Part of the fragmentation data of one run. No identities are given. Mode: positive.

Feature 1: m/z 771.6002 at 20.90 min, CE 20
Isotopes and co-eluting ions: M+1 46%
>30%	771.599 703.552 769.581 195.095
10-30%	125.000 704.558 465.296 487.337 389.233 184.071 333.199 769.522 615.460 478.351 702.548 179.058 769.611 311.328 495.391 336.230 373.152 362.920 369.347 577.519 703.595 769.845 623.498 710.569 490.354 440.218 701.535
<10%	405.220 518.351 685.548 515.364 706.555

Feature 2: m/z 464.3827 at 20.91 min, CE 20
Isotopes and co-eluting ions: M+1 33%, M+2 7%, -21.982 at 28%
>30%	464.383
<10%	96.048 158.963 46.065 243.119 448.369 337.150 394.443

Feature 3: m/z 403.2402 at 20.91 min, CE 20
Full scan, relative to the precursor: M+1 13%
>30%	403.239
<10%	129.986 226.949 85.998 198.956 223.135 104.014 132.861 140.089 190.155 239.729 316.683 333.354 339.248 393.077 395.411

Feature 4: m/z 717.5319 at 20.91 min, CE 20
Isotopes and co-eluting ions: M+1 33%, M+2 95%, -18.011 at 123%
>30%	717.538 351.208 715.514 349.229
10-30%	335.212 333.199 135.001 179.175 349.192 161.128 308.985 318.207 370.354 249.103 437.291 586.392 147.112 347.173 423.309 334.204 350.232 317.205 433.893 318.299 715.545 352.211 513.945 647.552 688.512 133.102 577.451 587.428
<10%	407.215 407.330 715.569 66.071

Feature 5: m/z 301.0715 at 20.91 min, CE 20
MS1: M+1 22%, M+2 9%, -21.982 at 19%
>30%	45.058
10-30%	97.042 101.991 140.083 193.971 290.211

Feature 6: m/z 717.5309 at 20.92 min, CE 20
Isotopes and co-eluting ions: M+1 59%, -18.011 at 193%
>30%	717.538 350.196 351.209 347.176
10-30%	715.518 349.195 335.210 349.229 277.135 175.032 319.222 715.552 649.550 699.252 241.267 40.960 333.199 445.956 350.235 135.001 703.547 462.316 583.202 688.577 320.009 352.214
<10%	264.127 632.442 603.436 556.516 699.526 369.341 715.697 424.326 589.458 139.938

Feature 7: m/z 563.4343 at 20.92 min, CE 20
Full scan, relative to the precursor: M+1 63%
>30%	563.439
10-30%	561.390
<10%	425.119 561.434 520.315 219.204 561.499 226.950 282.271 175.146 400.250 60.050 114.082 197.783 205.976 211.188 428.394 434.047 496.151 500.987 506.433 510.459 544.319

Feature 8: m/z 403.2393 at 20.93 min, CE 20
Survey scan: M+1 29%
>30%	403.239
10-30%	132.993
<10%	313.316 358.303 107.985 149.165 173.923 338.138 385.665

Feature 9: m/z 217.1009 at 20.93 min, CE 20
>30%	154.062
10-30%	40.530 47.510 49.059 66.233 159.764

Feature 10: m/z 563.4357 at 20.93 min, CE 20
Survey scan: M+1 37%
>30%	563.437
10-30%	195.094 147.116 561.493 561.392 159.115 426.136 561.475 175.146 427.211 427.351
<10%	201.161 429.287 520.575 82.895 84.043 126.108 154.031 226.092 258.909 262.319 315.144 329.654 374.317 380.150 400.079 478.502 481.142 489.650 491.060 506.221

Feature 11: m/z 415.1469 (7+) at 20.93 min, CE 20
>30%	142.938 45.033 76.074 417.035 417.254 334.215 417.354 242.982 265.959 417.337 119.087 177.162 116.055 347.251 172.110
10-30%	183.097 95.084
<10%	44.151 49.633 52.181 62.411 72.846 76.564 126.486 159.955 179.628 185.157 198.338 214.890 277.276 313.845 367.922 454.205 498.963 501.212 538.701

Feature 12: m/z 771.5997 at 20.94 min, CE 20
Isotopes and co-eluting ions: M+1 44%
>30%	703.554 771.594 184.072 704.556
10-30%	769.581 491.359 333.196 346.235 487.337 129.983 516.368 701.542 335.216 402.214 705.573 489.351 575.496 117.068 405.180 319.220 597.481 566.894 726.535 726.546 727.549 517.346 600.493 585.434 601.495 490.349 615.474 769.539 487.083 585.478 599.489
<10%	598.491

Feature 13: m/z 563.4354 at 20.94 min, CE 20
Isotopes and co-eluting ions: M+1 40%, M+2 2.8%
>30%	563.436 195.097
10-30%	135.114 544.451 301.213 249.040 183.059
<10%	561.396 561.329 494.342 162.049 161.088 561.491 201.895 234.908 283.903 398.744 398.938 422.352 435.161

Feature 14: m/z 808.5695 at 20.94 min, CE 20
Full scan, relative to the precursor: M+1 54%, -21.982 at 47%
>30%	808.572 806.556 184.070 57.070 109.100 624.493 146.979
10-30%	703.557 369.342 603.526 623.492 604.531 235.085 629.077 743.541 123.117 289.248 625.514 161.130 742.466 287.271 611.542 670.196 671.547 193.193 319.913 379.246 465.231 158.963 265.959 285.261 131.086 627.576 335.216 469.240 527.250

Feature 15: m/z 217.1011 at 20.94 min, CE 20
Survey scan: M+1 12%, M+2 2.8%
>30%	217.103
10-30%	42.078 48.255 81.243 82.229 91.474 96.299 113.663 166.594 169.362 187.029 209.760

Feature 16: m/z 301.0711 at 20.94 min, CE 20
>30%	62.980 175.126
10-30%	49.405 138.019 146.796 157.401 162.634 192.804 200.874 207.961 216.811 252.950

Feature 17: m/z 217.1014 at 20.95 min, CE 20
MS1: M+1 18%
>30%	57.072 80.947 217.103
10-30%	48.058 54.939 83.951 95.023 98.882 119.147 135.069 162.061 180.164

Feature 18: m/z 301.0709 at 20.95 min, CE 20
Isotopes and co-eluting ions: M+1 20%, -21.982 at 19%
>30%	270.126 166.015 231.080 234.981 242.247 301.070
10-30%	58.916 230.161 246.271 260.997

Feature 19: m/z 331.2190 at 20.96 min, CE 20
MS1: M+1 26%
>30%	331.220 58.065
<10%	110.879 127.904 278.817 309.190 320.068

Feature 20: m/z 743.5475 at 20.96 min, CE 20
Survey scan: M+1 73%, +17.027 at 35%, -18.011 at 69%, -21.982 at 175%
>30%	743.549 375.208
10-30%	741.529 369.349 158.959 373.197 741.565 40.960 317.199 401.930 464.382 184.069 269.003 355.179 46.065
<10%	371.159 674.924 281.006 655.455 357.200 505.330 241.191 376.210 708.953 335.221 377.223 375.236 275.160 205.084 489.355 686.426 167.063 265.962 378.228 333.202 467.369

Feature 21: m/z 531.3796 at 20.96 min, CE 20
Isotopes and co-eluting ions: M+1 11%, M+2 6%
>30%	531.379
10-30%	226.949 41.038
<10%	464.386 270.971 315.866 424.076 512.451 463.183 465.401 313.273 150.880 395.386 413.101 500.087 500.846 503.893

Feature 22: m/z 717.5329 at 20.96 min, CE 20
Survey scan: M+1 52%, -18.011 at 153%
>30%	717.534 351.210 349.194 349.232
10-30%	121.100 352.211 245.223 226.224 591.483
<10%	331.182 715.521 715.539 109.099 249.105 353.224 590.455 487.319 566.517 369.344 225.105 541.086 701.515 412.449 702.546 435.309 378.898 700.532 350.202 350.232 210.164 586.202 715.577 184.072 223.085 310.274

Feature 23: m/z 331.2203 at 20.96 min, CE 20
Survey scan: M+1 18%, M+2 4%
>30%	331.218
10-30%	58.064
<10%	79.937 50.989 127.915 160.827 180.843 184.903 257.031 323.242

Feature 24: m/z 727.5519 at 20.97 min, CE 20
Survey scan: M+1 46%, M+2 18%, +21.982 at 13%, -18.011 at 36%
>30%	46.064 727.553 725.536 357.198
10-30%	359.215 339.188 687.561 341.208 660.612 295.180 475.336 297.250
<10%	370.351 109.100 455.357 343.124 184.074 409.305 725.722 725.590 358.222 369.337 358.202 317.202 273.253 685.550 659.106 340.193 361.230 591.487 390.266 527.405 464.385 363.240 686.541

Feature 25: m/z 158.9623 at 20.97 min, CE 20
>30%	40.025
10-30%	56.610 79.856 111.319 111.406 119.020 120.782 121.021 124.402

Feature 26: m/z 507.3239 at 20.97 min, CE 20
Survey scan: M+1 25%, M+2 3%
>30%	507.321
<10%	304.964 364.248 505.408 265.959 311.203 505.273 371.160 243.114 292.059 83.032 103.982 251.837 327.767 328.314 434.866 488.281

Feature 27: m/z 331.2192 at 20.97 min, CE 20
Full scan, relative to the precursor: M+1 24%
>30%	331.220 216.099 173.041
10-30%	318.207 240.262 46.063
<10%	43.044 98.121 316.786

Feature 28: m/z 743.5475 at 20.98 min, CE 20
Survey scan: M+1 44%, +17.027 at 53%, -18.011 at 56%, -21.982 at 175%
>30%	375.208 743.546 741.532 373.193
10-30%	377.221 357.195 184.068 374.196 429.085 370.350 243.205 708.772 476.094 685.536 464.373 283.043
<10%	379.198 675.513 270.975 504.123 686.550 640.483 209.040 376.214 551.494 701.534 605.343 281.037 508.111 409.312 371.181 491.331 642.518 317.203 161.127 195.094

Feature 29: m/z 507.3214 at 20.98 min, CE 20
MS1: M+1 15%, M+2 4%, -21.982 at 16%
>30%	507.323
10-30%	435.231
<10%	130.157 287.142 129.985 439.140 441.290 169.084 375.117 469.399 69.038 122.088 152.999 163.151 204.985 308.770 353.824 359.291 402.033 402.850 473.122 504.250

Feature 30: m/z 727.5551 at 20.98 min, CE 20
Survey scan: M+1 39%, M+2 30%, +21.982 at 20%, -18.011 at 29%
>30%	46.064 725.538 727.551 359.214
10-30%	317.203 361.221 129.984 361.234 357.192 161.129 175.144 419.273
<10%	591.495 357.202 40.959 318.210 324.186 685.426 263.232 427.351 157.062 359.234 658.607 135.003 341.211 321.179 146.981 369.346 725.616 217.191 339.190 550.489 368.331 624.398 455.909 661.485

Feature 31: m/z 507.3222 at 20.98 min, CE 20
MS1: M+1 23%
>30%	507.323
10-30%	257.921
<10%	243.116 397.220 363.252 441.285 371.154 372.162 92.113 93.947 94.934 247.036 261.938 318.030 356.888 358.168 382.142 409.836 438.213 454.252 478.739 500.554

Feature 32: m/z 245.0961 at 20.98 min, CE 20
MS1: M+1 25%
>30%	245.097 62.981 229.067
10-30%	62.082 122.060 137.945 138.052 161.178 172.802

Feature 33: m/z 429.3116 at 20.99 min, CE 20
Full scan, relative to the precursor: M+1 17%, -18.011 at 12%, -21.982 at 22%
>30%	429.314 226.948
10-30%	325.304 83.084 226.987
<10%	326.306 149.092 80.983 90.978 114.977 122.906 153.813 180.066 233.965 406.686 412.105

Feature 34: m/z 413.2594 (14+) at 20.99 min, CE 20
>30%	142.936 413.259 62.059
10-30%	119.078 116.051 172.116 415.227 57.070 416.042 228.464 415.144 415.296 211.962 415.366
<10%	415.856 56.431 70.136 109.728 115.805 126.727 134.575 158.278 178.345 181.652 453.287 466.035 492.684 501.177 529.258 613.850 616.345 669.944 709.664 762.319 958.772 972.731

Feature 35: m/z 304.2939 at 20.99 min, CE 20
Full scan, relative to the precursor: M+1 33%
>30%	304.298 58.065 172.044 91.054 90.974 136.086 212.235
10-30%	213.138
<10%	81.096 206.120 209.105 226.815 239.150

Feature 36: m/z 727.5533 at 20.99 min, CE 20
>30%	357.199 359.213 725.539 685.545 727.550 46.064 341.206 121.099 361.220 317.204
10-30%	255.212 191.064 542.483 651.984 663.305 184.071 191.103 205.082 46.863 175.144 315.185 339.231 146.979 641.933 361.242 360.215 567.418 358.198 319.221 522.145 362.231 686.545 46.506 258.227

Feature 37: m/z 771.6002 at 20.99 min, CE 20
>30%	771.601 703.553 704.556 405.217 489.349
10-30%	196.100 125.055 323.211 759.684 490.354 493.383 701.536 83.085 597.400 756.079 257.250 184.070 705.552 725.516 191.177 77.968 248.129 769.584 702.542 769.550 769.610 600.508 334.204 615.475 647.473 300.159 453.314 603.370 615.457 723.548
<10%	644.516

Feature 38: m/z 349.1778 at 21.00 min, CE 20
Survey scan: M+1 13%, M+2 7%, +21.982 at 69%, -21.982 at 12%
>30%	349.175 229.117
<10%	48.043 100.058 108.993 304.191

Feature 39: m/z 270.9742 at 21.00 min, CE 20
>30%	135.001 43.055 255.245 177.129 254.242
<10%	105.030 240.085

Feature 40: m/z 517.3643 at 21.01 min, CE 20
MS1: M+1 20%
>30%	517.363 74.095
10-30%	419.267 172.073 491.307 312.907 515.437 426.443
<10%	89.002 223.847 307.256 311.158 340.320 341.963 411.664 482.032 512.674

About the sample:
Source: Homo sapiens
MS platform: Bruker TIMS tof MS
Extract: FASP filtrate
Material: urine
Run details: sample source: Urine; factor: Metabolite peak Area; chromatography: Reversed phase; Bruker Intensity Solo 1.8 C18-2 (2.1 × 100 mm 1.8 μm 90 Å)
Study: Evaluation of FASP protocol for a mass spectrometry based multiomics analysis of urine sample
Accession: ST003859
